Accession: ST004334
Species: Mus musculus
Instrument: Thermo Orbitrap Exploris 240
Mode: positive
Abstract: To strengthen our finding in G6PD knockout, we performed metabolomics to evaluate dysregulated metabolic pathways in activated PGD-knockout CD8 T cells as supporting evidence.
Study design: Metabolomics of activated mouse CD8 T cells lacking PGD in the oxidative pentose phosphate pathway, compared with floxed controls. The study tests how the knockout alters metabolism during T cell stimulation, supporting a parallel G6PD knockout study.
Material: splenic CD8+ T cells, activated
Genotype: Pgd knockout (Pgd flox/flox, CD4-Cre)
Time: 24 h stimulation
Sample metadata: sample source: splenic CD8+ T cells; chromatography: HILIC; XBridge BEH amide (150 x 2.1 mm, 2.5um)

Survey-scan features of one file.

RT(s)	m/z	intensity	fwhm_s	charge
808	375.008	4.5e4	6	-
808	304.124	4.1e4	13	-
808	177.024	3.4e4	11	-
810	198.085	1.5e5	12	-
810	130.086	4.5e4	13	-
810	160.137	4.3e4	8	-
810	160.129	3.6e4	6	-
812	686.098	1.3e5	7	-
812	241.022	3.4e4	5	-
813	198.089	5.8e5	12	1
813	428.036	3.4e5	16	1
813	223.045	1.5e5	13	-
813	284.995	1.3e5	7	-
813	340.081	9.7e4	8	-
813	278.987	9.1e4	7	-
813	296.950	7.1e4	8	-
813	281.048	6.9e4	8	-
813	174.160	6.4e4	11	-
813	405.209	4.8e4	8	-
813	359.124	4.5e4	10	-
813	381.064	4.5e4	10	-
813	286.114	4.0e4	13	-
813	306.977	3.6e4	7	-
813	450.018	3.6e4	8	-
813	298.946	3.5e4	8	-
815	146.981	6.4e5	29	-
815	122.081	3.0e5	15	-
815	241.129	2.0e5	7	-
815	276.192	1.7e5	7	-
815	335.074	9.6e4	7	-
815	157.083	7.9e4	17	-
815	128.953	6.0e4	8	-
815	277.103	5.1e4	10	1
815	253.008	3.7e4	8	-
817	203.053	6.5e5	7	-
817	213.016	3.5e5	11	1
817	322.070	2.7e5	7	1
817	282.058	2.7e5	7	-
817	361.183	2.4e5	8	-
817	156.076	1.5e5	10	-
818	447.067	2.1e5	8	-
818	324.059	5.9e4	6	-
818	195.117	3.9e4	32	-
820	187.000	1.2e5	11	-
820	198.096	1.1e5	7	-
820	171.005	8.8e4	7	-
820	291.119	7.8e4	9	-
820	351.158	6.9e4	15	-
820	273.037	6.6e4	7	-
822	196.961	6.4e5	9	-
822	280.964	2.6e5	18	-
822	218.943	1.1e5	9	-
822	201.015	1.0e5	7	-
822	336.894	8.6e4	15	-
822	120.966	8.4e4	21	-
822	192.032	8.1e4	12	-
822	256.928	6.1e4	25	-
822	416.860	5.6e4	10	-
823	146.980	6.7e5	22	-
823	580.992	4.3e5	7	1
823	309.129	1.8e5	22	-
823	294.938	1.7e5	7	-
823	327.596	1.4e5	6	-
823	487.006	9.0e4	9	-
823	392.915	6.3e4	7	-
823	414.897	6.0e4	10	-
823	414.884	5.2e4	10	-
823	353.920	4.4e4	13	-
823	370.073	4.3e4	7	-
823	298.052	3.9e4	7	-
823	210.060	3.6e4	9	-
823	200.031	3.4e4	7	-
824	202.078	5.8e5	90	-
824	294.059	5.2e5	6	1
824	613.159	4.6e5	6	1
824	243.027	4.5e5	22	1
824	669.079	3.6e5	6	1
824	605.980	3.3e5	6	1
824	299.014	2.7e5	9	1
824	529.972	2.3e5	7	1
824	678.969	2.1e5	7	1
824	488.009	1.5e5	9	1
824	627.949	1.4e5	7	1
824	307.083	1.3e5	6	-
824	529.985	1.2e5	9	1
824	744.083	1.1e5	6	1
824	725.926	7.1e4	6	-
824	767.056	7.1e4	6	-
824	589.009	6.1e4	7	1
824	546.999	5.9e4	7	-
824	222.001	5.8e4	10	-
824	322.090	5.6e4	7	-
824	703.957	5.5e4	6	-
824	449.077	5.4e4	10	-
824	161.044	4.8e4	6	-
824	674.073	4.5e4	7	-
824	375.009	4.5e4	6	-
824	223.000	4.3e4	7	-
824	237.978	3.7e4	9	-
824	284.080	3.6e4	18	-
